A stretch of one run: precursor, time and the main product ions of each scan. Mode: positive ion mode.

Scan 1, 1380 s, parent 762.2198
184.0740|100; 301.0603|45; 361.0276|34; 299.0631|31; 149.0454|30; 300.0632|21; 417.0367|18; 167.0562|17; 359.0284|15; 357.0697|14; 302.0606|13; 225.0442|13; 419.0347|13; 283.0496|12; 360.0292|12; 362.0287|12; 418.0364|11; 239.0960|11; 185.0779|10; 281.0521|10; 363.0271|10; 221.0852|10; 91.0577|9; 151.0420|9; 227.0404|9; 358.0685|8; 241.0927|8; 223.0821|8; 294.3172|8; 343.0153|8; 356.0714|8; 431.0884|7; 150.0452|7; 346.9752|7; 240.0970|7; 303.0580|7

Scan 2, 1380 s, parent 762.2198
283.0638|100; 505.1609|76; 281.0540|76; 507.1453|70; 506.2040|57; 282.0955|51; 431.1306|50; 184.1725|49; 620.6124|44; 284.1597|30; 433.2115|25; 504.2852|25; 432.1466|23; 430.1084|20; 343.1701|19; 429.1426|19; 285.0840|17; 357.0770|16; 638.7104|14; 341.1544|14; 342.0737|13; 356.1132|11; 417.0643|10; 503.2219|9; 621.7037|8; 637.6306|7; 345.1290|7; 358.9909|6; 355.1665|6; 416.0850|6; 344.0534|6; 221.1107|6; 185.0702|5; 502.4293|5; 223.0920|5; 269.0571|5

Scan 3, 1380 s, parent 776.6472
733.5665|100; 184.0747|75; 185.0809|14; 635.6355|14; 414.3187|9; 653.6711|6; 186.1693|4; 483.2877|4

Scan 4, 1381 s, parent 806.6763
392.3113|100; 415.2936|56; 788.5689|15; 665.6127|9; 421.3511|6; 294.3098|5; 806.6661|4

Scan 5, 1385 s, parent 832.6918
418.3283|100; 691.6556|79; 774.6443|64; 415.3613|43; 773.6381|37; 731.6343|34; 647.7732|25; 814.7335|22; 788.6989|20; 184.0981|13; 789.6534|13; 492.5504|10; 690.7994|9; 523.3913|9; 796.8173|7; 448.5297|6; 772.6598|5; 730.3422|5; 443.4778|5; 745.6325|5; 797.6419|5; 493.4446|5; 579.5314|5; 495.4189|5; 566.6397|4; 775.5588|4; 771.6967|4; 390.3119|4; 815.7161|4; 416.3748|4; 551.4285|4; 447.4493|4; 442.4208|3; 320.3606|3; 787.7454|3

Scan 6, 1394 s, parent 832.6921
446.3420|100; 387.2901|34; 691.6327|18; 731.5963|17; 774.6375|17; 789.6135|12; 814.6975|12; 788.5624|10; 730.6501|5; 447.0118|4; 647.7759|4; 418.3316|3

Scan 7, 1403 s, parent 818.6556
184.0432|100; 185.0385|20; 186.0584|4

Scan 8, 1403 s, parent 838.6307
146.9823|100; 655.5593|56; 654.6089|51; 633.5833|39; 778.6017|23; 779.5574|22; 653.6059|15; 838.6331|10; 652.6025|4

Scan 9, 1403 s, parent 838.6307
778.9945|100; 779.9504|90; 777.9839|15; 655.6761|15; 654.7976|3

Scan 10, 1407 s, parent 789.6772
184.0648|100; 185.0682|25; 771.7586|12; 770.7441|6; 186.0590|5

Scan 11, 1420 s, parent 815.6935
184.0491|100; 185.0531|20; 796.7746|17; 797.7491|17; 186.0823|6

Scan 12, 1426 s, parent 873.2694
731.5963|100; 164.0089|73; 732.6024|48; 120.9663|35; 709.6105|28; 146.9822|20; 710.6248|17; 814.5882|15; 813.5856|13; 184.0747|12; 830.5868|10; 423.3826|9; 829.5715|8; 335.2499|8; 788.5711|8; 819.3630|7; 427.1260|7; 643.5345|5; 290.0374|5; 375.3227|5; 312.2417|5; 482.7629|5; 648.4960|5; 380.9403|5; 109.1017|5; 145.9985|5; 319.2985|5; 159.2084|5; 147.1799|5; 399.9337|4; 180.0549|4; 149.1780|4

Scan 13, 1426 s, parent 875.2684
815.7272|100; 184.0952|70; 689.6403|35; 831.7819|32; 733.7708|25; 814.8949|21; 690.8951|19; 816.5873|18; 550.4811|16; 857.3480|12; 734.9294|9; 395.2280|8; 832.5878|7; 858.1092|7; 551.5204|6; 506.2282|5; 746.8638|5; 751.7029|5; 789.6411|4; 684.5181|4; 712.6001|3; 548.1791|3; 578.8420|3

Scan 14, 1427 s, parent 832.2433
355.0713|100; 299.0630|62; 239.0959|35; 359.0298|34; 221.0853|32; 149.0455|29; 285.0108|26; 415.0382|25; 225.0438|22; 281.0521|19; 167.0561|17; 184.0741|15; 344.9776|11; 341.0190|9; 418.9967|8; 429.0900|8; 400.9864|8; 373.0822|3

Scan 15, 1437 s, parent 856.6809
812.6773|100; 184.0564|83; 796.6618|58; 813.6564|36; 797.6999|25; 714.6873|16; 811.8212|11; 732.7064|9; 715.7664|7; 769.5822|6; 838.8133|5; 471.4307|5; 798.6707|5; 733.7383|4; 470.3561|4; 672.7096|3

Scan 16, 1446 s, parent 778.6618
184.0739|100; 185.0775|22; 186.0782|9

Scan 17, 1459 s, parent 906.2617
359.0290|100; 355.0703|89; 299.0632|54; 239.0959|49; 149.0453|47; 221.0853|44; 225.0444|42; 285.0104|40; 429.0901|33; 167.0559|25; 341.0188|24; 281.0514|21; 415.0409|15; 418.9967|13; 400.9873|11; 475.0054|9; 344.9796|9; 165.9642|6; 733.5958|5; 419.8976|4; 323.9934|4; 92.1300|4; 554.4390|4; 562.3753|4; 284.0476|4; 792.8045|4; 337.1677|4; 472.7639|4; 634.8306|4; 871.6057|4; 195.2518|4; 509.6064|4; 612.9282|4; 217.2415|4; 229.0849|4; 257.7676|4

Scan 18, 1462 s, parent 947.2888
708.5103|100; 806.1718|67; 928.7389|63; 929.6279|61; 690.8126|52; 578.3452|51; 763.8557|39; 669.7000|39; 553.5720|32; 910.7853|27; 804.7571|26; 912.0479|23; 889.2991|19; 586.1514|18; 625.3604|12; 570.2624|10; 279.2501|10; 797.7170|8; 709.6425|5

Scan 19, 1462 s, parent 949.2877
931.8300|100; 867.8470|78; 866.7099|58; 905.8278|34; 425.3159|28; 910.9340|21; 866.0724|20; 864.8575|20; 889.9602|12; 888.6328|12; 817.8885|11; 791.6967|9; 932.9333|6; 579.4725|6; 530.5330|4; 676.8621|3

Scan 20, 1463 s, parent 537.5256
281.2739|100; 297.2907|41; 263.2778|38; 225.2572|33; 155.1174|28; 169.1404|22; 113.0419|19; 99.1183|19; 127.1311|16; 239.2430|16; 137.1754|12; 257.2970|10; 280.3143|8; 123.1462|8; 519.4886|5; 183.1765|5; 299.2607|5; 165.1750|5; 125.1583|4; 253.2254|3

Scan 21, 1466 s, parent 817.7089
184.0675|100; 798.7109|24; 185.0497|17; 799.7729|14; 186.1370|3

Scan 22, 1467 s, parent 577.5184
265.2039|100; 239.2219|62; 503.4355|21; 135.1303|19; 237.2038|19; 321.3831|17; 122.9923|12; 163.1787|11; 559.5441|11; 149.1468|11; 221.2112|11; 137.0425|9; 153.0549|9; 191.1470|8; 267.2824|8; 521.4559|8; 151.0946|7; 568.8633|6; 560.6194|5; 310.3489|5; 505.5171|5; 121.0620|4; 295.2716|4; 125.1103|4; 165.1998|4; 546.9649|4; 266.2332|4; 376.3905|4; 549.9643|3; 339.2547|3; 509.4631|3; 205.0493|3

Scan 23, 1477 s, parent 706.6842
630.7455|100; 706.6873|97; 688.6061|59; 580.3362|58; 648.7068|56; 675.8185|47; 184.0250|28; 650.4698|22; 661.0372|22; 565.5825|19; 454.4797|16; 576.6349|13; 534.4990|11; 695.7693|11; 614.4689|10; 676.7966|10; 647.5809|9; 603.8029|8; 379.3499|8; 406.7747|7; 604.7753|7; 661.7072|7; 674.7031|6; 357.7268|5; 579.4202|5; 425.5058|5; 574.5197|4; 453.4513|4; 526.6575|4; 631.7895|4; 196.9998|4; 588.4837|4; 652.9594|3; 573.1816|3; 432.3849|3

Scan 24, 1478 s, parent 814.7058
184.0738|100; 264.2688|23; 265.2737|17; 266.2756|6; 755.5098|4; 185.0771|4; 434.4991|4; 313.8541|4; 707.1081|3; 371.7612|3; 230.9357|3; 292.0908|3; 437.5323|3; 293.9713|3; 141.8251|3

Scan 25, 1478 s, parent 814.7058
796.7567|100; 796.1294|18; 634.7065|13; 633.7472|5; 184.0812|4

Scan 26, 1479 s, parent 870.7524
794.6627|100; 812.7700|25; 184.0377|19; 812.1507|19; 632.6205|17; 650.5495|8

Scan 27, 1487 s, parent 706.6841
184.0738|100; 647.4365|6; 371.1765|5; 409.7026|5; 415.0721|5; 99.9317|5; 580.3667|4; 167.1563|4; 598.9394|4; 527.7086|4; 173.9743|4; 173.2011|4; 292.0577|4; 279.1472|4; 128.0458|4; 354.3408|4; 378.1978|4

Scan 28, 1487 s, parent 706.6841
675.7193|100; 688.7261|100; 580.3652|98; 184.0666|97; 579.4060|57; 648.6987|50; 630.6314|46; 646.7525|31; 565.5338|25; 687.7530|24; 454.3437|23; 689.7506|19; 547.5373|17; 647.9208|17; 451.0457|16; 649.6561|16; 634.5607|15; 652.8027|14; 550.6138|12; 629.4070|12; 468.5586|11; 698.2189|11; 658.4738|10; 165.1255|10; 309.1553|9; 660.2849|9; 624.5096|9; 356.4272|9; 393.3265|8; 678.6074|8; 440.2746|8; 518.4668|8; 578.7492|8; 432.4478|7; 671.6945|7; 566.6710|6

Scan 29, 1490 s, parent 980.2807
299.0627|100; 359.0294|80; 355.0712|70; 149.0453|47; 225.0434|46; 239.0960|46; 221.0846|45; 415.0385|40; 285.0097|35; 167.0560|27; 281.0518|24; 341.0176|22; 344.9781|19; 429.0924|14; 295.1043|8; 418.9953|8; 400.9885|7; 323.9875|7; 374.3349|5; 475.0065|5; 678.6868|5; 132.9113|5; 524.8193|5; 230.8754|4; 399.0755|4; 679.6392|4; 252.8851|4; 199.1153|4; 201.2121|4; 437.7188|4; 223.0642|4; 137.9433|4; 174.2160|4; 174.2021|4

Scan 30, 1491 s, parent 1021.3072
989.9655|100; 711.6630|78; 659.7916|67; 430.4187|66; 915.8113|64; 989.1935|62; 960.9910|60; 403.4471|54; 882.1183|49; 627.7825|43; 1004.3085|42; 963.8530|42; 986.9271|36; 522.0901|35; 431.3998|35; 432.3362|35; 837.6886|34; 725.5864|31; 879.8250|29; 961.6263|29; 371.4193|28; 632.8078|27; 854.7114|27; 838.6695|26; 938.8522|22; 1002.8292|22; 977.1161|20; 709.9416|19; 442.5036|17; 881.0640|17; 688.8008|15; 607.3701|11; 937.7159|10

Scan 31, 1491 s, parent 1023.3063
963.9008|100; 746.7517|34; 676.0490|32; 964.7103|31; 755.6315|27; 435.2347|19; 882.1138|18; 880.8792|17; 961.8078|13; 905.1418|13; 977.7529|13; 965.7130|8; 653.5521|5; 962.6108|4

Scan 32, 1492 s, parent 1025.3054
184.0739|100; 323.9977|7; 552.7531|7; 955.3383|7; 201.8517|7; 267.7852|7; 211.9914|6; 468.1656|6; 676.7400|6; 133.9596|6; 388.6575|6; 336.7778|6; 164.1310|5; 135.8568|5

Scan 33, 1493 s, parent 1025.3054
965.7399|100; 842.6599|29; 909.8210|22; 966.7546|15; 669.4716|14; 958.3062|13; 841.7289|12; 943.7492|12; 852.8077|11; 1007.8617|11; 642.8296|10; 532.6005|10; 527.8342|10; 863.8074|9; 761.6823|8; 373.3621|8; 738.6809|7; 937.9370|7; 838.6791|6; 881.8055|6; 982.7976|5; 968.2706|5; 969.6759|4; 884.7717|4; 740.7902|4; 710.6694|4; 912.0118|4; 956.7976|3; 964.4076|3; 452.7862|3

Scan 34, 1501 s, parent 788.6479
184.0740|100; 396.3564|15; 397.3600|12; 395.3539|8; 340.2941|8; 647.6377|5; 339.2909|5; 341.2966|3

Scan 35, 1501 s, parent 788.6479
647.6768|100; 393.2982|23; 392.3239|19; 449.3951|14; 394.2823|12; 396.3787|10; 770.7004|10; 450.3613|10; 184.0271|9; 647.0674|8; 448.3525|7; 769.7736|6; 397.3740|6; 395.3601|5; 340.3155|3

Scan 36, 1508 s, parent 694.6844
676.7143|100; 618.7242|43; 677.5877|34; 382.4465|34; 636.8218|34; 383.4558|26; 658.8969|14; 553.0112|13; 307.7646|13; 268.3230|13; 438.3030|12; 610.6788|12; 423.6812|10; 577.7616|10; 458.9099|10; 675.7380|9; 634.8685|9; 651.0852|9; 312.3779|9; 464.5355|9; 466.5659|9; 298.8904|8; 658.2767|6; 300.2502|6; 358.1884|6; 385.6561|6; 491.9647|6; 519.3553|6; 478.4120|6; 487.2003|5; 551.8024|4; 356.3564|3; 336.4032|3; 407.6501|3; 570.6114|3; 638.4861|3

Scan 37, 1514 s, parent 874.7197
184.0227|100; 185.0088|16; 506.2515|9; 186.0671|4; 831.5438|3

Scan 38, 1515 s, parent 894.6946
146.9823|100; 711.6287|65; 689.6467|43; 835.6215|23; 894.6927|9; 467.2541|5

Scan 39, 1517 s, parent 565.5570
309.2387|100; 297.2782|60; 291.2732|50; 253.2715|46; 183.1086|33; 169.1111|29; 141.1408|29; 155.0879|26; 239.2185|25; 127.0426|23; 197.1080|23; 281.3219|19; 123.0803|11; 257.2045|10; 211.1578|9; 151.1814|8; 137.1371|7; 325.3161|6; 125.1290|6; 282.3365|6; 299.3506|5; 179.1938|5; 327.4043|4; 547.5191|4; 307.9873|4; 235.2627|4; 267.2437|4

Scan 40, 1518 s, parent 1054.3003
299.0627|100; 355.0707|90; 359.0289|90; 239.0952|63; 225.0441|60; 184.0737|59; 221.0849|59; 149.0453|55; 415.0378|43; 285.0103|37; 167.0557|35; 281.0522|29; 344.9767|22; 341.0186|19; 429.0905|18; 418.9942|14; 400.9847|11; 475.0045|7; 617.3991|5; 543.4386|5; 295.1024|5; 381.8484|4; 357.8968|4; 914.1841|4; 323.9845|4; 102.8520|4; 400.7435|4; 935.4680|4; 750.6778|4; 429.8902|4; 290.8062|4; 140.0136|4; 244.0714|3; 122.1566|3; 96.0658|3; 239.2869|3

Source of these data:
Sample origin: Homo sapiens
Instrument: LTQ Orbitrap Velos
Sample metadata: time: 48 h; strain: HEK293T; material: cells
Title: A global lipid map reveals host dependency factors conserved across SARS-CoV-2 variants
